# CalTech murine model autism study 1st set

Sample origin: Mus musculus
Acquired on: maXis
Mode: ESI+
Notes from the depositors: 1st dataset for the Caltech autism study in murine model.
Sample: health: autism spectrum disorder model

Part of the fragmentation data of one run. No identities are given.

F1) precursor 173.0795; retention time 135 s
mz,intensity
131.9302,5
148.9736,8
149.9616,9
150.0135,23
154.1275,7
161.0566,7
173.0784,100

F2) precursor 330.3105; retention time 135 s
mz,intensity
112.1115,10
113.1139,3
129.1406,3
130.0891,15
133.0593,3
143.0889,5
147.1098,8
160.1160,3
166.0949,4
178.9071,3
190.1202,3
201.1657,4
202.1053,3
216.1175,3
242.2101,16
243.2106,3
245.1509,3
253.9327,3
259.2448,9
260.2484,3
267.9130,4
272.9401,3
273.9415,5
307.0585,3
313.2573,5
313.2869,5
328.1878,3
330.3124,100

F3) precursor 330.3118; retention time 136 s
mz,intensity
102.0523,2
112.1134,4
113.1156,3
130.0887,15
140.1508,4
143.0955,3
147.1129,8
159.0658,2
190.1202,3
194.0986,2
201.1653,2
202.0991,2
216.9982,2
219.7528,3
226.9039,3
242.2140,7
249.9013,3
256.2321,3
259.2397,6
262.9772,3
272.9991,2
289.0875,2
307.1587,2
313.2255,2
313.2845,8
315.2926,3
328.6860,4
330.3114,100

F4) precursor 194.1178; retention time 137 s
mz,intensity
79.0016,14
84.9567,8
134.9665,6
142.9624,8
149.0058,5
150.9413,7
167.0177,7
167.9517,7
170.9616,7
194.1194,100

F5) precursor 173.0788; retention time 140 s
mz,intensity
119.0101,13
122.0231,14
130.0629,8
131.9276,11
132.0013,17
133.9274,5
148.0117,5
148.0563,9
149.9897,9
150.0138,35
151.0189,14
156.0662,7
162.0062,13
167.9534,4
173.0786,100

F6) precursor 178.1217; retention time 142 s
mz,intensity
86.9738,7
97.9755,13
97.9906,7
101.0034,13
119.0462,9
121.0612,8
132.0842,15
134.9529,14
137.9645,11
142.9820,13
145.9446,9
152.9914,7
178.1245,100

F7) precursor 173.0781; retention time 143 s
mz,intensity
88.0146,7
90.9006,5
95.0673,7
99.0015,4
123.1054,9
130.0610,7
132.0048,22
149.9390,14
150.0111,42
153.0012,4
173.0777,100

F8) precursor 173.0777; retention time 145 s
mz,intensity
87.0440,7
97.9849,6
102.9677,7
121.0113,6
131.9308,13
132.0035,5
141.0387,8
141.9816,5
149.0221,6
149.0547,5
149.8730,8
150.0148,36
151.9428,9
154.9467,8
155.9747,4
162.0092,5
167.9528,4
173.0771,100

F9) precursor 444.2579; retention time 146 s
mz,intensity
84.0818,5
115.0406,7
123.1152,10
159.0663,7
173.0817,10
174.0029,5
190.1000,9
216.1279,23
217.0923,6
220.0706,6
230.1357,36
243.1368,6
252.0352,6
274.8820,8
279.0602,7
285.2380,8
299.1124,7
301.0723,10
339.2227,6
343.2042,6
360.2588,6
387.0639,9
393.4057,8
395.0480,8
409.3495,7
420.0407,7
426.9820,8
444.2573,100

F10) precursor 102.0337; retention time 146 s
mz,intensity
79.0183,42
88.0242,100
89.0246,4
95.0045,3
97.0282,54
98.0301,6
100.0351,6

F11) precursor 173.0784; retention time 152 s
mz,intensity
84.0767,19
112.9925,9
117.0755,5
120.9831,7
130.0601,8
132.0031,8
140.0348,12
149.0073,9
150.0153,35
161.0661,14
173.0776,100

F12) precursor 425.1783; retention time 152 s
mz,intensity
132.0110,17
146.0228,3
151.9866,4
155.9949,2
167.0225,3
188.9653,2
192.0321,24
193.0352,3
194.0493,2
232.1614,2
267.0218,2
267.1621,2
272.1837,2
295.0354,3
297.0381,2
299.1703,2
304.1550,11
306.1755,3
313.0504,4
329.0753,2
330.0567,2
367.2895,2
371.0739,2
373.0710,2
385.8741,2
409.3607,2
420.9642,2
425.1771,100

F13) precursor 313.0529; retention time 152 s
mz,intensity
78.9485,7
122.0275,12
132.0095,39
134.0130,9
136.0639,9
146.0295,13
151.9863,12
152.9888,12
153.0885,7
153.9648,9
153.9791,7
159.0096,10
161.1324,9
173.9657,7
191.0619,7
192.0040,7
192.0341,94
193.0403,17
194.0576,10
231.0081,10
233.0464,11
252.9585,9
277.2079,7
284.9657,12
293.0585,9
297.0374,8
311.0799,20
313.0528,100

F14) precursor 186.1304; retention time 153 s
mz,intensity
83.0900,19
84.9598,9
93.0336,11
107.0536,8
110.0704,17
114.9729,12
117.9178,11
118.9415,11
119.0509,11
126.1032,9
128.9496,8
135.0011,10
137.0516,10
145.0998,7
146.0331,13
161.9699,7
162.0702,9
162.9928,15
163.0482,8
163.1150,100
163.9631,8
164.0244,8
166.0578,13
171.9036,8
180.0233,11
181.1258,16
182.1284,8
186.1329,33

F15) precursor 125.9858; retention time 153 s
mz,intensity
84.9593,100
114.0199,24

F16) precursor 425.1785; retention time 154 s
mz,intensity
109.0992,4
119.0557,4
132.0113,35
136.9702,4
146.0373,4
151.9822,12
163.9802,4
174.0193,5
177.0173,4
192.0319,66
194.0359,5
202.1745,5
258.1569,5
259.1513,4
267.1012,3
272.1781,5
297.0295,4
304.1251,9
304.1585,27
305.9549,4
306.1676,4
364.3644,5
378.8955,4
379.1704,6
381.2330,4
381.8239,4
417.0985,4
425.1769,100

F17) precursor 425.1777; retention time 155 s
mz,intensity
122.0081,5
123.0818,4
132.0123,36
134.0067,5
146.0253,15
151.9825,10
153.9968,4
163.0075,5
192.0345,34
212.1436,5
258.1469,4
289.1145,7
302.0532,6
304.1590,4
305.1681,4
313.0518,6
328.0201,6
335.8608,4
337.0319,4
337.1353,4
357.2202,7
371.7390,6
384.0093,9
388.4681,6
409.2600,6
423.0755,4
423.2682,4
425.1801,100

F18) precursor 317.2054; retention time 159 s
mz,intensity
96.0508,5
105.0337,3
125.0334,6
128.0351,7
129.0204,4
141.0657,3
142.0439,3
145.0609,5
146.0434,31
147.0520,7
149.0578,4
170.0432,8
181.0905,4
188.9622,3
199.9271,4
205.0816,31
206.0909,3
215.0573,3
255.2383,4
258.1763,4
270.2082,6
271.2090,7
275.0273,4
280.0152,4
285.1818,3
294.9264,3
297.1260,3
317.2065,100

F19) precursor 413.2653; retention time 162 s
mz,intensity
100.0784,3
128.0401,5
136.9735,3
137.9898,4
138.0217,6
142.0874,60
143.0833,5
144.0665,4
161.9704,3
193.9736,4
241.1227,6
242.1200,3
254.2119,100
255.2141,12
256.2143,7
278.9579,4
295.0787,3
310.1691,10
327.6674,4
333.1496,4
336.6706,3
354.1234,5
371.9559,5
398.0419,4
407.2737,3
413.2670,79

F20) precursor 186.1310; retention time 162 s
mz,intensity
75.0259,18
97.9944,9
99.0651,9
111.1034,8
114.9740,8
117.9814,8
119.9759,8
123.9415,9
127.0940,32
134.0139,10
136.9570,8
143.0836,11
144.9880,7
145.1040,12
145.9494,6
146.9635,10
154.0249,15
159.0060,9
163.1146,100
164.0567,9
165.1134,7
167.0273,11
168.0719,8
168.1156,7
176.0054,9
176.9793,6
181.1239,45
186.1294,46

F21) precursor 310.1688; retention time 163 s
mz,intensity
120.0121,3
138.0217,100
139.0254,6
198.0430,67
199.0464,5
310.1692,98

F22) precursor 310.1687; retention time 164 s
mz,intensity
138.0221,84
139.0226,5
180.0350,4
198.0000,3
198.0432,64
310.1685,100

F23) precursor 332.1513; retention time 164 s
mz,intensity
121.0067,2
131.9838,2
138.0093,2
138.0556,2
142.0511,4
144.0564,2
155.0175,2
160.0026,19
161.0094,2
162.0018,3
174.0718,3
178.0091,3
184.0277,2
185.0621,2
196.0056,2
202.0160,3
202.0672,3
218.8842,2
219.2081,2
220.0234,18
230.0508,2
238.0252,3
265.0762,2
283.9872,4
291.2064,2
292.0309,2
314.0867,2
332.1525,100

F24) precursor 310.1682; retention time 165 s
mz,intensity
120.0114,4
138.0219,99
140.0219,9
198.0439,89
200.0342,4
310.1689,100

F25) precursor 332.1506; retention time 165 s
mz,intensity
84.0761,4
121.0080,3
130.0488,5
142.0517,6
153.0016,5
154.9889,7
156.0569,3
156.8868,4
157.1333,3
160.0035,17
184.0546,4
198.9798,5
219.0730,3
220.0254,13
222.0203,3
230.0885,3
238.0357,3
247.0738,4
264.9038,3
268.2259,3
285.1546,3
311.8839,3
312.8919,4
313.0892,3
316.8656,3
322.6965,3
330.2230,3
332.1497,100

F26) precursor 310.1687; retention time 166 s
mz,intensity
93.0718,4
121.0270,4
138.0223,100
139.0234,4
140.0140,4
142.0881,4
152.9961,5
172.0090,3
174.9989,5
179.0120,4
181.1233,5
198.0080,4
198.0429,46
199.0444,4
200.0455,8
205.0125,5
214.9837,4
228.1275,3
272.0149,3
286.0499,3
288.9727,5
291.1886,4
308.1512,5
308.1889,5
310.1700,94

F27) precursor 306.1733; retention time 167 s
mz,intensity
81.0690,5
87.0280,6
102.0368,6
105.0007,28
111.1129,17
122.0231,5
129.0671,6
156.0219,9
162.0596,6
165.0063,5
175.0717,7
176.0352,10
177.0214,22
192.0908,9
195.0505,8
217.1287,16
223.1203,7
230.9536,7
239.1116,11
239.1325,9
250.0494,6
269.9785,7
270.9994,7
285.0780,8
286.0156,7
289.1562,14
289.9817,7
306.1731,100

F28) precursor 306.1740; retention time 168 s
mz,intensity
105.0006,28
111.1168,11
113.1341,24
114.1412,4
119.0201,5
125.0052,3
125.0627,5
131.0418,4
142.0959,5
148.0376,4
148.0584,5
171.0175,10
177.0208,24
178.9464,3
192.0371,8
194.0498,9
195.0558,3
211.9936,5
217.1254,9
219.9556,4
239.1232,3
247.0307,5
260.1641,11
265.1835,3
273.0880,5
290.1463,4
304.2232,5
306.1727,100

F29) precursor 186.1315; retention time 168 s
mz,intensity
79.0206,7
89.0437,4
93.0368,15
99.0612,6
101.0048,7
114.9726,7
121.0315,7
123.9416,8
127.0698,8
127.0936,44
128.0982,5
132.0061,10
135.0755,7
145.1058,28
146.1082,6
147.0863,8
163.1149,100
164.1086,5
164.9796,6
165.0251,6
166.9398,6
169.0802,7
169.1247,7
175.0859,5
181.1268,43
182.1253,18
186.1276,39

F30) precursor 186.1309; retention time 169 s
mz,intensity
75.0242,7
79.0217,7
119.0690,7
119.9758,8
126.9632,6
127.0935,5
128.9518,9
131.9753,8
139.0547,10
139.1100,7
141.9670,8
145.1044,36
163.1145,100
164.1258,18
165.0091,6
171.9937,7
177.0196,5
180.9708,7
181.1257,77
182.1291,7
183.1255,6
186.1309,88

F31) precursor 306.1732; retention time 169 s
mz,intensity
105.0056,7
121.0105,9
130.0893,6
133.0658,5
145.1098,5
153.0036,6
155.0195,9
157.1026,6
165.0512,5
177.0249,11
178.0249,5
178.9526,6
184.0458,5
193.9596,6
194.0500,8
200.0994,5
201.0467,5
217.1265,11
251.0869,5
256.0352,6
260.1342,5
263.1411,5
287.1602,5
303.0633,5
304.1555,5
304.2046,6
304.2391,11
306.1737,100

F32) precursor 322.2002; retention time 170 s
mz,intensity
130.9928,8
132.0078,8
150.0589,9
163.1494,12
167.9701,13
197.0527,7
202.1081,9
214.1130,10
215.0705,9
220.9004,9
221.0719,8
222.9700,9
238.9418,10
240.9977,11
243.0735,12
245.9940,11
254.0240,13
262.9433,9
263.8832,6
285.0772,4
288.9643,15
294.9383,6
297.8007,23
300.0118,11
301.0019,4
309.9612,9
322.2010,100

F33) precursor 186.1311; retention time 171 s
mz,intensity
80.8799,15
84.9577,3
97.9955,12
114.9567,4
135.0053,7
135.0585,8
140.9846,6
145.9294,13
146.0836,10
147.0778,9
159.9932,10
163.0516,11
163.1169,100
164.1232,9
174.0794,9
181.0031,7
181.1261,18
186.1329,61

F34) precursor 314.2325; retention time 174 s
mz,intensity
95.0856,6
125.0366,6
142.0870,46
143.0925,7
144.0290,11
149.0650,11
156.1061,10
165.1259,9
166.9668,8
176.0257,9
181.0809,9
187.0457,14
198.9984,11
202.1051,15
212.2021,8
231.1726,8
250.9387,7
266.9833,8
268.2342,11
273.8901,8
274.9466,9
281.0034,9
285.9471,8
294.8943,6
295.2141,7
304.8964,10
312.1813,6
314.2366,100

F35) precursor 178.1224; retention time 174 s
mz,intensity
119.0432,8
131.0059,13
134.9530,5
140.9941,14
175.0001,14
175.9575,9
178.1240,100

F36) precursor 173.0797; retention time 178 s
mz,intensity
99.0007,3
117.1359,3
131.9285,6
132.0723,4
133.9238,4
138.9886,5
149.0141,6
149.9360,18
149.9873,3
150.0163,29
151.9433,6
160.0487,9
161.0712,5
164.0601,7
171.0080,5
173.0779,100

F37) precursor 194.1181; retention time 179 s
mz,intensity
80.9484,7
88.9934,13
89.0568,15
94.0676,10
120.0448,14
133.0867,6
135.0401,9
138.0564,10
152.9506,13
159.0109,20
161.9878,11
164.9827,8
167.9427,9
167.9924,7
169.9902,10
177.1149,16
188.9653,9
194.1196,100

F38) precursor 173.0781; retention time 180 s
mz,intensity
84.9583,7
88.0133,8
113.9624,12
127.9761,11
131.9267,6
132.8885,8
133.8872,12
149.9420,17
150.0155,20
152.0205,9
152.0515,14
157.9812,11
173.0801,100

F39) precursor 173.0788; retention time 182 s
mz,intensity
87.0444,9
90.9014,5
104.0104,9
113.0878,10
132.0055,9
140.0365,9
143.9944,8
149.0483,10
149.9420,17
150.0143,30
152.0751,8
152.9845,11
157.9691,8
173.0799,100

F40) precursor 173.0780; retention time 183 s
mz,intensity
80.9864,10
93.0201,11
113.0734,10
128.1068,6
130.0589,18
131.0303,11
131.9329,10
132.0063,8
144.8313,10
144.9808,7
149.9377,13
150.0134,21
162.0335,11
168.9087,10
173.0789,100

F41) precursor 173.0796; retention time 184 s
mz,intensity
113.9637,14
122.0208,11
125.9862,11
129.0405,15
131.9279,12
149.9350,15
149.9792,9
150.0166,53
150.8941,9
155.9824,12
169.9478,13
170.9711,14
173.0790,100

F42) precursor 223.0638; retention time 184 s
mz,intensity
82.9476,31
84.9583,40
149.0177,27
157.9776,19
163.0424,17
177.9746,42
178.1200,23
196.9727,29
200.9758,21
202.1260,36
207.0347,24
209.0246,37
219.0342,28
223.0607,100

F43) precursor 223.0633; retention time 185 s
mz,intensity
97.9675,29
113.9660,17
119.0443,14
135.0447,11
135.1133,13
149.0270,19
159.9693,24
164.8368,12
168.0384,14
180.9779,18
182.0178,17
200.9732,9
207.0312,14
209.0083,14
223.0636,100

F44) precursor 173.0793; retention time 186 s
mz,intensity
84.9591,6
131.9274,8
142.9655,12
149.9434,12
150.0136,26
167.9464,10
173.0790,100

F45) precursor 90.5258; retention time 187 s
mz,intensity
79.0191,25
80.0144,8
88.0221,100

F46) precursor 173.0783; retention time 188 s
mz,intensity
84.9615,14
99.8738,15
104.0123,10
130.0494,11
131.0840,8
131.9292,30
149.0065,11
149.9390,20
150.0099,29
151.9829,11
153.9545,10
161.0399,14
173.0769,100

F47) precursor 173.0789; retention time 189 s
mz,intensity
118.0562,19
122.0155,11
131.0301,15
132.0043,11
132.1569,5
141.0044,10
148.9753,12
149.9436,38
150.0180,31
155.9669,29
161.0856,14
168.0244,8
173.0767,100

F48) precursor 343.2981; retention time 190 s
mz,intensity
184.1751,10
190.9640,5
195.0108,6
235.1559,11
240.0777,14
240.2363,100
241.2414,6
249.0687,10
250.8119,7
257.9883,12
263.0854,10
263.9512,9
266.9633,6
269.0400,13
274.9527,5
277.0279,12
307.1790,10
309.7143,11

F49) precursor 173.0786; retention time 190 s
mz,intensity
90.9047,6
99.0036,7
130.9800,4
131.9368,10
133.9321,2
144.0385,8
148.0400,5
148.9800,7
149.9209,5
149.9391,18
150.0104,11
164.9798,4
165.0920,8
173.0795,100

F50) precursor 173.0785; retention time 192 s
mz,intensity
110.0500,9
115.0377,4
131.9283,22
132.0042,11
134.0257,4
137.9639,10
149.9422,29
150.0148,20
168.0264,7
173.0776,100

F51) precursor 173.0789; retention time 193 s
mz,intensity
76.9281,9
132.0002,5
132.9466,5
144.0005,5
146.9949,6
149.9390,10
150.0130,9
152.0403,4
153.9552,6
173.0800,100
